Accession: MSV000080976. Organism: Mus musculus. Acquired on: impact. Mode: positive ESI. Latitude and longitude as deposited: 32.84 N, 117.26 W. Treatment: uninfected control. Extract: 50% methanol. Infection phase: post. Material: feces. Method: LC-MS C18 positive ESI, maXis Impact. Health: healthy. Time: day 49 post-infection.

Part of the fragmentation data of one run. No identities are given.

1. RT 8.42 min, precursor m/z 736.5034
[117.096] 100 / [233.179] 57 / [409.269] 51 / [438.290] 47 / [525.352] 43 /
[175.137] 36 / [467.310] 30 / [313.202] 25 / [438.790] 25 / [447.287] 24 /
[525.858] 24 / [157.128] 24 / [157.109] 23 / [563.380] 23 / [661.453] 23 /
[554.377] 22 / [505.332] 21 / [380.256] 21

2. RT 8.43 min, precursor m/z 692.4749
[108.089] 100 / [157.125] 72 / [117.097] 69 / [233.179] 53 / [175.137] 52 /
[663.443] 50 / [103.044] 42 / [99.082] 32 / [186.131] 31 / [447.290] 31 /
[549.334] 28 / [87.049] 27 / [375.186] 27 / [131.074] 25 / [689.442] 25 /
[433.240] 25 / [133.088] 23 / [389.251] 23

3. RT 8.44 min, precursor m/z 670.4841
[175.137] 100 / [157.126] 98 / [117.095] 90 / [108.093] 81 / [99.085] 61 /
[115.077] 47 / [233.177] 46 / [87.048] 43 / [667.495] 40 / [309.234] 34 /
[131.076] 33 / [447.286] 29

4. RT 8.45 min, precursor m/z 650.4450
[648.427] 100 / [648.923] 58 / [647.470] 28 / [612.418] 28 / [117.096] 19 /
[175.136] 15 / [612.926] 14 / [115.079] 9 / [108.090] 8 / [613.412] 8 /
[133.086] 7 / [137.112] 6 / [239.157] 6

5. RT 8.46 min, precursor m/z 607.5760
[369.354] 100 / [370.357] 31 / [203.183] 14 / [285.261] 14 / [149.136] 13 /
[189.167] 13 / [135.121] 13 / [257.230] 12 / [205.199] 11 / [109.106] 11 /
[243.214] 10 / [163.152] 10 / [217.199] 9 / [179.183] 9 / [123.121] 8 /
[137.137] 8 / [259.245] 8 / [121.105] 7

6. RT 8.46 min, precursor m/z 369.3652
[189.167] 100 / [95.090] 86 / [135.121] 82 / [109.106] 76 / [121.105] 74 /
[149.137] 71 / [161.136] 69 / [133.105] 67 / [147.120] 65 / [203.181] 64 /
[215.183] 59 / [229.200] 58 / [175.152] 57 / [107.091] 54 / [123.120] 53 /
[163.152] 52 / [201.167] 49 / [119.089] 47

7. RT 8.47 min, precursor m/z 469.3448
[187.039] 100 / [205.051] 5

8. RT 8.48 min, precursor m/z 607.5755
[369.354] 100 / [370.357] 26 / [149.136] 18 / [135.120] 14 / [257.230] 13 /
[243.214] 13 / [163.151] 13 / [203.183] 12 / [109.106] 12 / [189.167] 11 /
[205.199] 11 / [123.121] 10 / [285.261] 10 / [217.197] 9 / [95.089] 9 /
[179.182] 9 / [137.136] 8 / [121.105] 8

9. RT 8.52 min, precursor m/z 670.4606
[117.095] 100 / [610.073] 72 / [641.447] 65 / [641.942] 63 / [610.409] 50 /
[621.383] 50 / [175.136] 45 / [610.747] 44 / [389.250] 39 / [505.294] 33 /
[447.250] 31 / [447.290] 30 / [389.220] 30 / [563.341] 29 / [667.509] 29

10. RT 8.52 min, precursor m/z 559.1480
[357.073] 100 / [557.363] 99 / [225.056] 74 / [301.063] 72 / [223.064] 54 /
[285.015] 54 / [355.073] 40 / [287.012] 34 / [227.043] 30 / [300.071] 29 /
[358.072] 26 / [224.068] 26 / [356.068] 24 / [133.090] 19 / [286.008] 17 /
[117.096] 17 / [299.067] 17 / [226.048] 16

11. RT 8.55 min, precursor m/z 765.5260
[117.096] 100 / [175.137] 77 / [763.554] 66 / [108.089] 55 / [233.175] 52 /
[753.464] 46 / [157.127] 44 / [115.079] 38 / [87.048] 36 / [186.129] 34 /
[137.111] 31 / [291.219] 30 / [99.086] 24 / [695.424] 23 / [447.293] 22 /
[579.344] 22 / [103.042] 21 / [204.160] 20

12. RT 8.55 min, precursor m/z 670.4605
[117.094] 100 / [610.074] 71 / [115.079] 44 / [389.256] 40 / [610.413] 37 /
[132.106] 35 / [610.744] 30 / [505.331] 30 / [667.489] 30 / [668.489] 28 /
[447.248] 28

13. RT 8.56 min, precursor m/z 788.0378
[117.095] 100 / [175.137] 72 / [87.048] 31 / [233.177] 25 / [186.126] 24 /
[447.296] 24 / [157.124] 23 / [108.090] 20 / [453.792] 19 / [409.772] 18 /
[99.086] 18 / [505.333] 17 / [740.454] 16 / [786.489] 16 / [115.080] 15 /
[215.148] 14 / [331.207] 13 / [711.456] 13

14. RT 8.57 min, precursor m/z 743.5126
[117.095] 100 / [175.137] 97 / [233.180] 73 / [115.080] 47 / [87.048] 46 /
[389.255] 46 / [186.127] 42 / [99.085] 42 / [108.090] 36 / [157.128] 31 /
[505.333] 28 / [593.349] 26 / [683.788] 24 / [331.216] 24 / [740.506] 24 /
[306.284] 23 / [137.112] 22 / [157.108] 22

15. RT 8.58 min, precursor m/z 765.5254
[117.094] 100 / [175.136] 77 / [157.124] 67 / [233.176] 54 / [133.087] 52 /
[763.552] 48 / [115.080] 47 / [753.466] 47 / [447.295] 46 / [505.336] 45 /
[131.075] 41 / [405.211] 40 / [186.126] 38 / [313.199] 35 / [363.286] 35 /
[108.090] 30 / [176.144] 30 / [331.214] 30

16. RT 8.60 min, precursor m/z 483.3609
[481.370] 100

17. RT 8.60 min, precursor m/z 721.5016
[117.095] 100 / [175.137] 64 / [108.090] 62 / [719.525] 47 / [115.078] 34 /
[718.464] 29 / [157.127] 26 / [99.085] 25 / [233.178] 24 / [186.128] 21 /
[87.050] 20 / [692.475] 20 / [665.422] 18 / [491.284] 18 / [719.121] 17 /
[103.043] 15 / [389.242] 11 / [433.240] 10

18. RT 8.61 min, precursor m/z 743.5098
[117.095] 100 / [175.135] 76 / [389.256] 49 / [447.294] 45 / [87.050] 41 /
[157.106] 34 / [133.092] 33 / [505.346] 28 / [233.185] 27 / [99.084] 26 /
[115.081] 26 / [103.042] 26 / [306.278] 25 / [683.451] 25 / [741.432] 24 /
[741.014] 24 / [419.223] 23 / [709.436] 23

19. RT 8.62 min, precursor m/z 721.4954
[175.135] 100 / [117.095] 81 / [115.079] 65 / [719.533] 52 / [233.176] 48 /
[157.126] 45 / [718.473] 34 / [137.112] 32 / [133.089] 28 / [99.085] 28 /
[184.077] 26 / [87.048] 25 / [108.089] 23 / [505.327] 19 / [719.441] 18 /
[692.478] 16 / [549.336] 15 / [607.366] 15

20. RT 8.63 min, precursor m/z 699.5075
[117.096] 100 / [133.089] 88 / [697.427] 86 / [306.282] 62 / [175.137] 59 /
[87.050] 52 / [697.092] 43 / [115.079] 41 / [639.753] 40 / [99.085] 40 /
[670.457] 39 / [89.061] 39 / [108.091] 36 / [157.111] 31 / [697.745] 31 /
[233.178] 30 / [679.435] 30 / [367.269] 29

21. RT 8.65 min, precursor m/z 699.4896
[117.095] 100 / [697.414] 57 / [639.417] 45 / [697.081] 44 / [175.136] 41 /
[505.326] 38 / [306.280] 33 / [233.179] 31 / [670.950] 31 / [87.049] 29 /
[108.090] 25 / [447.293] 22 / [621.393] 21 / [331.207] 21 / [521.329] 20 /
[115.080] 19 / [99.083] 19 / [349.182] 18

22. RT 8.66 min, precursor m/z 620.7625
[540.007] 100 / [477.986] 29 / [558.017] 27 / [393.976] 21 / [413.982] 16 /
[475.997] 16 / [415.977] 15 / [455.990] 13 / [87.049] 10 / [351.966] 9 /
[117.094] 8 / [233.179] 7 / [411.991] 7 / [329.958] 6 / [617.462] 6 /
[541.013] 6 / [287.948] 6 / [175.132] 6

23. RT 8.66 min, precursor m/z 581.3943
[117.095] 100 / [175.137] 82 / [389.262] 50 / [447.304] 40 / [397.372] 36 /
[89.063] 35 / [87.049] 30 / [99.086] 30

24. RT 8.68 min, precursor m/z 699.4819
[175.137] 100 / [117.095] 58 / [697.420] 48 / [697.085] 47 / [233.179] 45 /
[389.250] 43 / [389.210] 41 / [117.060] 38 / [447.296] 38 / [697.750] 38 /
[670.956] 36 / [447.257] 35 / [157.125] 35 / [505.299] 32 / [306.283] 30 /
[477.301] 29 / [621.396] 29 / [679.429] 27

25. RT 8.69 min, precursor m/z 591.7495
[117.095] 100 / [589.392] 80 / [389.256] 71 / [447.304] 60 / [527.324] 50 /
[590.025] 47 / [233.182] 43 / [589.700] 42 / [505.321] 38 / [175.136] 38 /
[563.379] 37 / [79.062] 36 / [115.077] 34 / [371.239] 34 / [462.267] 34 /
[588.697] 33 / [81.075] 32 / [411.250] 32

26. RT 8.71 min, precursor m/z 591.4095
[117.096] 100 / [589.379] 64 / [447.297] 61 / [553.321] 60 / [99.086] 57 /
[175.137] 57 / [589.686] 50 / [233.177] 49 / [389.250] 47 / [440.272] 46 /
[563.373] 36 / [331.207] 33 / [588.695] 33

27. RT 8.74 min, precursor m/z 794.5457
[117.095] 100 / [175.137] 50 / [99.085] 48 / [233.178] 46 / [108.091] 41 /
[791.517] 33 / [157.126] 30 / [389.251] 29 / [115.080] 29 / [791.847] 28 /
[447.294] 27 / [87.047] 25 / [695.440] 21 / [186.127] 21 / [291.221] 21 /
[505.339] 20 / [215.152] 19 / [159.141] 18

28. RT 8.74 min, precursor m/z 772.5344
[117.096] 100 / [175.137] 93 / [108.091] 80 / [233.177] 68 / [87.049] 51 /
[115.079] 45 / [157.127] 32 / [137.113] 30 / [99.085] 30 / [447.295] 28 /
[166.133] 27 / [103.045] 25 / [709.436] 24 / [205.112] 21 / [505.334] 20 /
[81.035] 20 / [303.153] 19 / [186.130] 19

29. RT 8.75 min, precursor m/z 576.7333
[117.094] 100 / [447.287] 93 / [87.049] 84 / [573.409] 74 / [233.173] 69 /
[505.329] 65 / [313.203] 61 / [563.379] 60 / [108.096] 59 / [115.078] 59 /
[133.095] 53 / [389.249] 52

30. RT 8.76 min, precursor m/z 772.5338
[117.095] 100 / [175.138] 99 / [87.049] 61 / [157.126] 45 / [115.080] 43 /
[99.085] 38 / [108.090] 37 / [767.479] 35 / [186.127] 32 / [709.435] 31 /
[447.294] 31 / [505.330] 29 / [651.394] 29 / [535.311] 28 / [291.220] 28 /
[233.176] 26 / [743.519] 26 / [419.224] 26

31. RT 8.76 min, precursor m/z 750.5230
[747.821] 100 / [747.484] 59 / [748.155] 46 / [748.488] 29 / [175.137] 27 /
[117.096] 24 / [108.091] 18 / [157.125] 15 / [748.832] 14 / [233.179] 14 /
[137.110] 11 / [433.248] 11 / [99.084] 11 / [115.081] 10 / [389.251] 9 /
[157.105] 7 / [81.037] 7 / [723.451] 7

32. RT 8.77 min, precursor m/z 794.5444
[117.094] 100 / [175.136] 91 / [108.090] 81 / [233.179] 65 / [99.085] 52 /
[157.127] 52 / [115.080] 50 / [389.254] 37 / [791.500] 30 / [505.334] 28 /
[792.512] 24 / [87.048] 23 / [137.112] 23 / [447.290] 21 / [165.087] 20 /
[563.374] 20 / [725.463] 19 / [732.149] 17

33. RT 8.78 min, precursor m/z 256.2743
[84.086] 100 / [238.258] 78 / [70.071] 48 / [83.091] 46 / [98.101] 20 /
[85.106] 18 / [69.077] 18 / [140.147] 16 / [112.117] 15 / [196.210] 15 /
[71.092] 13

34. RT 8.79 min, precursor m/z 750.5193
[747.819] 100 / [747.487] 83 / [748.153] 78 / [748.486] 42 / [117.095] 30 /
[175.135] 17 / [748.828] 16 / [186.128] 16 / [99.085] 14 / [447.295] 13 /
[389.254] 13 / [108.091] 13 / [157.124] 12 / [87.049] 11 / [115.082] 11 /
[688.135] 10 / [688.452] 10 / [732.809] 10

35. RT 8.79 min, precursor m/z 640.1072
[117.095] 100 / [638.403] 46 / [177.115] 43 / [389.251] 43 / [115.081] 42 /
[99.085] 39 / [637.411] 37 / [175.138] 34 / [331.216] 33 / [447.290] 31 /
[87.049] 31 / [424.279] 31 / [525.281] 30 / [637.378] 28 / [157.127] 27 /
[166.094] 27 / [638.061] 27 / [371.245] 26

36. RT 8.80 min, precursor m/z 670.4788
[117.095] 100 / [668.074] 68 / [175.136] 54 / [667.736] 53 / [668.744] 53 /
[233.180] 50 / [389.256] 50 / [505.337] 44 / [610.077] 40 / [115.078] 38 /
[563.381] 36 / [610.408] 36 / [447.306] 34 / [186.124] 33 / [668.406] 33 /
[131.073] 27 / [667.431] 26 / [313.197] 26

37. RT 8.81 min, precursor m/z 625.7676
[623.033] 100 / [622.029] 94 / [624.038] 21 / [540.002] 13 / [477.988] 13 /
[541.014] 9 / [117.093] 8 / [558.020] 8 / [175.136] 7 / [622.717] 7 /
[623.400] 6 / [505.339] 6 / [481.267] 6 / [413.978] 6 / [478.998] 6 /
[621.423] 6 / [475.999] 5 / [101.065] 5

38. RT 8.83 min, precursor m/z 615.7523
[117.095] 100 / [612.417] 74 / [175.135] 69 / [389.254] 67 / [505.332] 54 /
[447.292] 50 / [596.063] 50 / [157.125] 40 / [613.419] 37 / [115.079] 35 /
[491.309] 34 / [519.320] 34 / [563.379] 32 / [108.092] 30 / [233.177] 28 /
[404.246] 28 / [614.142] 28 / [433.268] 27

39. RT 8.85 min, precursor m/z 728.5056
[117.095] 100 / [175.137] 87 / [233.177] 60 / [108.090] 57 / [447.297] 54 /
[166.131] 51 / [137.110] 48 / [389.258] 48 / [99.084] 47 / [563.373] 46 /
[115.079] 39 / [679.460] 38 / [703.799] 36 / [159.141] 35 / [87.049] 35 /
[157.127] 33 / [331.217] 31 / [505.340] 30

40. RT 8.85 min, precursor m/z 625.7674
[622.033] 100 / [623.032] 99 / [624.034] 17 / [540.006] 17 / [117.094] 14 /
[175.138] 12 / [558.017] 11 / [570.723] 10 / [541.007] 9 / [393.970] 9 /
[477.996] 9 / [505.339] 8 / [447.285] 6 / [415.976] 6 / [157.129] 5 /
[559.019] 5 / [457.985] 5 / [413.977] 5

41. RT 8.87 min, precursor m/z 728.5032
[117.095] 100 / [447.295] 64 / [175.138] 50 / [505.337] 48 / [115.079] 46 /
[108.089] 40 / [389.253] 39 / [233.179] 38 / [186.127] 37 / [621.413] 37 /
[137.111] 32 / [563.375] 29 / [679.458] 29 / [87.049] 28 / [99.086] 26 /
[699.484] 26 / [703.790] 24 / [331.217] 20

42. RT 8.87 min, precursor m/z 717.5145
[117.096] 100 / [621.376] 79 / [117.059] 71 / [157.128] 68 / [175.135] 66 /
[679.423] 65 / [563.343] 64 / [306.284] 62 / [505.304] 60 / [447.259] 58 /
[714.485] 52 / [447.295] 45 / [389.219] 42 / [99.085] 42 / [714.768] 35 /
[715.458] 34 / [389.254] 33 / [186.116] 32

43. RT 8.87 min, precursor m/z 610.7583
[117.096] 100 / [447.294] 90 / [87.047] 84 / [389.254] 69 / [498.312] 64 /
[115.080] 61 / [133.090] 57 / [563.375] 53 / [608.054] 50 / [175.134] 49 /
[393.208] 49 / [89.064] 48 / [609.030] 46 / [505.324] 42 / [108.090] 41 /
[553.326] 37 / [447.253] 36 / [608.376] 35

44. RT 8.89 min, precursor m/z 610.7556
[117.095] 100 / [389.254] 78 / [609.035] 76 / [553.324] 58 / [115.080] 51 /
[393.204] 48 / [99.086] 48 / [445.277] 46 / [608.375] 44 / [608.729] 38 /
[157.126] 35 / [89.065] 35 / [437.237] 35 / [608.043] 34 / [87.048] 33 /
[175.143] 33 / [313.203] 32 / [451.250] 32

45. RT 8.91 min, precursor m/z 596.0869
[117.096] 100 / [447.296] 56 / [175.137] 46 / [593.716] 40 / [349.191] 40 /
[418.259] 39 / [393.209] 39 / [186.128] 38 / [81.036] 37 / [133.088] 37 /
[505.348] 35 / [89.065] 35 / [389.264] 35 / [331.213] 33 / [99.084] 33 /
[563.389] 32 / [371.236] 32 / [594.370] 30

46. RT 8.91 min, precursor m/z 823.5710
[117.094] 100 / [175.137] 61 / [186.129] 44 / [157.129] 31 / [233.178] 30 /
[389.252] 27 / [822.027] 27 / [447.293] 27 / [108.090] 25 / [405.208] 25 /
[637.372] 25 / [767.162] 22 / [767.486] 22 / [585.407] 21 / [157.108] 21 /
[820.875] 21 / [103.042] 21 / [133.088] 21

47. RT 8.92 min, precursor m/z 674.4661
[670.959] 100 / [671.461] 99 / [672.405] 45 / [672.745] 37 / [671.966] 31 /
[117.096] 31 / [615.086] 28 / [614.743] 25 / [175.137] 23 / [671.199] 22 /
[671.747] 21 / [670.703] 20 / [672.939] 19 / [157.122] 18 / [108.091] 17 /
[133.089] 17 / [447.294] 17 / [672.090] 17

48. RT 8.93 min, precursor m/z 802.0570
[117.096] 100 / [175.137] 95 / [108.091] 65 / [505.339] 41 / [99.086] 34 /
[157.107] 34 / [87.048] 30 / [115.081] 30 / [525.351] 28 / [233.177] 27 /
[157.124] 26 / [651.397] 25 / [103.044] 23 / [467.312] 22 / [361.185] 22 /
[447.294] 22 / [800.529] 22 / [535.315] 21

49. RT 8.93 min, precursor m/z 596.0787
[117.095] 100 / [389.235] 88 / [505.331] 60 / [462.266] 58 / [563.379] 51 /
[331.214] 48 / [87.049] 43 / [115.077] 42

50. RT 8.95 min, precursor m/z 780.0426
[108.089] 100 / [117.095] 88 / [175.136] 67 / [157.128] 61 / [233.178] 45 /
[137.110] 42 / [87.049] 30 / [99.083] 29 / [389.258] 21 / [375.205] 21 /
[166.133] 20 / [777.573] 20 / [215.148] 20 / [722.154] 19 / [505.338] 18 /
[750.509] 18 / [651.424] 18 / [176.140] 17

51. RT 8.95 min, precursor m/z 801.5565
[117.095] 100 / [175.137] 60 / [115.080] 51 / [233.181] 47 / [389.254] 34 /
[157.125] 33 / [799.552] 33 / [504.334] 31 / [447.296] 27 / [108.091] 27 /
[475.808] 27 / [467.306] 26 / [563.367] 26 / [99.085] 24 / [133.088] 24 /
[621.416] 24 / [679.461] 23 / [525.361] 23

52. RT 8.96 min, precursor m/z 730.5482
[728.481] 100 / [728.983] 73 / [727.466] 58 / [728.139] 41 / [727.804] 38 /
[175.136] 29 / [117.096] 28 / [108.091] 21 / [115.080] 19 / [137.110] 19 /
[157.127] 17 / [233.179] 14 / [99.085] 12 / [447.295] 11 / [679.465] 10 /
[389.253] 10 / [621.415] 10 / [674.110] 10

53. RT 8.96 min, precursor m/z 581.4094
[299.142] 100 / [300.145] 5 / [286.135] 3 / [175.137] 2 / [87.050] 2 /
[389.256] 2

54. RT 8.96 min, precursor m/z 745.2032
[743.501] 100 / [742.480] 32 / [175.136] 25 / [742.993] 24 / [742.136] 24 /
[742.811] 21 / [117.095] 21 / [743.150] 21 / [438.291] 18 / [496.330] 15 /
[554.376] 15 / [621.423] 14 / [467.814] 14 / [737.494] 14 / [447.293] 13 /
[115.082] 11 / [313.203] 10 / [409.769] 10

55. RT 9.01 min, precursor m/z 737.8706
[496.332] 100 / [438.291] 99 / [735.489] 92 / [117.096] 89 / [467.307] 84 /
[525.354] 77 / [735.996] 77 / [175.137] 68 / [409.269] 68 / [467.809] 66 /
[157.126] 59 / [380.249] 57 / [438.793] 57 / [389.253] 56 / [447.291] 53 /
[496.840] 49 / [108.090] 47 / [621.422] 46

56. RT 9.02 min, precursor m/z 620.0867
[540.007] 100 / [558.018] 38 / [477.991] 28 / [455.986] 23 / [415.973] 21 /
[475.996] 20 / [117.095] 17 / [617.407] 16 / [87.048] 15 / [393.968] 14 /
[175.138] 13 / [541.015] 11 / [413.975] 10 / [115.081] 9 / [331.960] 9 /
[618.399] 9 / [351.966] 8 / [505.338] 8

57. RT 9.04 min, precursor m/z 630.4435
[355.074] 100 / [117.095] 60 / [175.136] 60 / [115.080] 55 / [628.653] 54 /
[223.069] 53 / [99.083] 48 / [87.051] 46 / [628.400] 43 / [299.062] 36 /
[133.089] 35 / [447.295] 34 / [357.071] 33 / [628.910] 33 / [331.105] 33 /
[359.029] 32 / [627.384] 30 / [89.065] 30

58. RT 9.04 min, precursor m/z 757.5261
[175.136] 100 / [157.124] 62 / [389.242] 50 / [117.095] 46 / [447.291] 45 /
[754.497] 45 / [99.086] 41 / [679.425] 38 / [505.341] 36 / [115.079] 32 /
[563.342] 29 / [708.462] 29 / [737.490] 28 / [755.787] 27 / [708.129] 26 /
[409.273] 26 / [445.270] 26 / [698.141] 24

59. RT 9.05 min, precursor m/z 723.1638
[721.496] 100 / [117.095] 98 / [115.080] 53 / [175.136] 48 / [157.128] 43 /
[87.048] 34 / [233.178] 28 / [663.778] 27 / [108.091] 27 / [720.463] 26 /
[99.084] 24 / [133.092] 23 / [668.455] 19 / [721.429] 18 / [664.442] 18 /
[720.983] 17 / [291.220] 17 / [447.289] 17

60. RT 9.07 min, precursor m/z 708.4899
[706.974] 100 / [706.473] 94 / [87.049] 28 / [175.137] 27 / [649.107] 26 /
[117.095] 24 / [670.456] 23 / [89.063] 20 / [648.770] 17 / [133.090] 17 /
[654.092] 17 / [157.127] 16 / [166.093] 16 / [233.179] 15 / [505.337] 15 /
[447.293] 15 / [670.956] 15 / [177.115] 14

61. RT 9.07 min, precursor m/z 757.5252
[175.136] 100 / [117.094] 77 / [447.293] 49 / [133.091] 49 / [87.050] 48 /
[389.255] 44 / [754.477] 43 / [737.489] 43 / [157.127] 41 / [593.396] 40 /
[698.138] 38 / [563.388] 37 / [186.127] 36 / [115.079] 35 / [99.086] 33 /
[708.473] 33 / [233.179] 31 / [708.130] 30

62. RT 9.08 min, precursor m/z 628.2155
[355.072] 100 / [223.067] 60 / [299.065] 53 / [285.012] 39 / [356.073] 38 /
[225.046] 28 / [359.030] 25 / [371.105] 23 / [357.071] 19 / [300.063] 16 /
[281.053] 13 / [167.060] 12 / [625.071] 12 / [429.092] 11 / [224.067] 10 /
[73.052] 10 / [297.085] 10 / [286.012] 9

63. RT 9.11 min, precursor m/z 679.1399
[117.094] 100 / [175.136] 73 / [87.048] 65 / [157.123] 64 / [133.088] 56 /
[677.419] 54 / [108.090] 53 / [115.080] 53 / [99.085] 51 / [676.430] 48 /
[675.932] 44 / [363.203] 41 / [520.818] 41 / [676.100] 40 / [89.064] 39 /
[144.081] 36 / [676.188] 36 / [491.310] 35

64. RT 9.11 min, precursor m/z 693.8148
[117.095] 100 / [87.049] 62 / [115.080] 55 / [175.136] 54 / [691.467] 46 /
[639.414] 39 / [99.085] 37 / [505.338] 36 / [133.087] 36 / [447.300] 34 /
[177.115] 33 / [355.265] 33 / [389.251] 32 / [349.185] 31 / [681.436] 31 /
[691.102] 30 / [103.079] 28 / [634.092] 28

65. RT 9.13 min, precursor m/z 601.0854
[598.404] 100 / [598.900] 77 / [599.395] 47 / [563.380] 42 / [175.137] 37 /
[117.095] 27 / [87.049] 26 / [447.302] 24 / [429.292] 23 / [115.079] 22 /
[523.313] 20 / [505.337] 19 / [581.354] 18 / [389.247] 16 / [118.099] 15 /
[103.044] 15 / [173.100] 14

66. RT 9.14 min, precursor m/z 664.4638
[117.094] 100 / [662.433] 91 / [175.139] 86 / [157.126] 83 / [661.432] 83 /
[87.049] 77 / [115.082] 72 / [609.409] 68 / [505.330] 55 / [133.091] 52 /
[447.299] 49 / [419.264] 49 / [99.085] 45 / [403.251] 44 / [539.293] 44 /
[535.350] 44 / [440.255] 42 / [103.044] 41

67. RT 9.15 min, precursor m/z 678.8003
[175.135] 100 / [676.425] 80 / [117.096] 67 / [133.091] 66 / [87.049] 63 /
[233.179] 50 / [157.125] 48 / [677.078] 48 / [99.086] 46 / [676.093] 39 /
[505.335] 37 / [676.186] 37 / [447.289] 37 / [115.081] 36 / [371.244] 36 /
[387.237] 34 / [460.300] 30 / [525.280] 29

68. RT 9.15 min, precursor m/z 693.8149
[117.096] 100 / [447.295] 52 / [692.088] 48 / [563.382] 48 / [99.085] 42 /
[175.137] 40 / [691.765] 39 / [177.115] 37 / [505.336] 36 / [133.090] 36 /
[87.046] 34 / [355.267] 32 / [621.406] 32 / [640.417] 29 / [115.078] 28 /
[157.125] 27 / [331.209] 26 / [389.253] 26

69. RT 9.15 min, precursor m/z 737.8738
[735.489] 100 / [735.997] 91 / [117.095] 70 / [438.291] 50 / [467.313] 47 /
[175.137] 47 / [409.271] 42 / [496.333] 38 / [380.250] 36 / [389.256] 33 /
[233.179] 32 / [505.336] 32 / [554.374] 32 / [563.380] 30 / [157.125] 30 /
[525.350] 25 / [447.290] 24 / [679.459] 24

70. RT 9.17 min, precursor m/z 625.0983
[622.030] 100 / [623.033] 18 / [540.007] 12 / [477.990] 4 / [558.013] 3 /
[355.074] 3 / [455.989] 3 / [223.067] 3 / [475.991] 2 / [393.973] 2

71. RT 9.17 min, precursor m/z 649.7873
[647.421] 100 / [117.096] 91 / [175.137] 90 / [115.079] 74 / [646.741] 57 /
[233.175] 54 / [108.091] 50 / [646.485] 49 / [157.124] 48 / [177.117] 47 /
[447.301] 47 / [647.071] 44 / [563.354] 39 / [87.048] 36 / [505.302] 35 /
[505.347] 35 / [647.502] 34 / [133.089] 34

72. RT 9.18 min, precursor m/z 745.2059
[742.488] 100 / [742.153] 98 / [742.822] 73 / [743.157] 30 / [743.491] 17 /
[117.095] 7 / [115.081] 5 / [175.136] 4 / [99.086] 4 / [505.329] 4 /
[496.330] 4 / [447.296] 3 / [741.467] 3 / [409.273] 3 / [525.360] 3 /
[742.725] 3 / [612.418] 3 / [389.252] 3

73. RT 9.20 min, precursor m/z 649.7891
[117.094] 100 / [175.137] 54 / [648.193] 54 / [115.079] 50 / [157.127] 46 /
[447.291] 44 / [99.084] 40 / [133.092] 38 / [621.417] 38 / [647.077] 33 /
[647.400] 31 / [495.281] 30 / [177.114] 29 / [446.281] 29 / [89.063] 27 /
[646.743] 26 / [389.250] 26 / [553.317] 26

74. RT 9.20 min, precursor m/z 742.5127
[117.094] 100 / [175.137] 65 / [157.125] 55 / [389.252] 48 / [409.265] 47 /
[525.350] 46 / [679.458] 44 / [505.335] 43 / [133.090] 41 / [87.049] 38 /
[438.293] 37 / [599.431] 34 / [688.441] 34 / [583.390] 33 / [739.477] 33 /
[380.249] 33 / [621.412] 31 / [737.495] 31
